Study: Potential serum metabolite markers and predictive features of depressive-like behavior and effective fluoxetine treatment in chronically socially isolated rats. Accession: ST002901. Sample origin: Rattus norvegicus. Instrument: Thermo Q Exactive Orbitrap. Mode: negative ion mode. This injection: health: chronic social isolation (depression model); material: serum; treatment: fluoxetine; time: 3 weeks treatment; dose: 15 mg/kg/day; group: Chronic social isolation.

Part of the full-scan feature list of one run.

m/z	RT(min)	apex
190.9503	25.51	7.8e3
112.0054	25.51	7.8e3
116.9085	25.57	1.5e5
229.9526	25.57	1.2e4
75.0090	25.62	2.8e5
89.0162	25.62	5.9e4
224.9997	25.68	2.8e4
201.0387	25.73	9.8e4
186.0463	25.73	1.6e4
158.0161	25.73	1.2e4
405.0001	25.73	8.7e3
154.9485	25.73	8.5e3
360.9739	25.73	7.5e3
214.9711	25.73	7.4e3
126.9374	25.79	2.5e5
91.0031	25.90	3.4e4
172.9586	25.90	1.5e4
208.9351	25.90	1.3e4
202.0421	25.90	7.8e3
129.0570	25.95	3.4e5
337.0128	25.95	1.3e4
116.9085	26.01	1.4e5
89.0338	26.01	4.3e4
89.0163	26.01	3.1e4
269.0254	26.01	1.6e4
75.0089	26.07	2.9e5
66.0097	26.07	6.9e4
162.9834	26.07	3.1e4
121.0723	26.07	9.3e3
292.9865	26.12	1.8e4
235.9538	26.12	1.3e4
346.9680	26.12	7.5e3
89.0472	26.18	5.7e4
126.9063	26.18	1.1e4
124.0416	26.23	1.4e4
77.0156	26.23	8.7e3
148.9922	26.23	7.5e3
89.0033	26.34	4.1e4
282.9577	26.34	9.1e3
191.1085	26.34	7.2e3
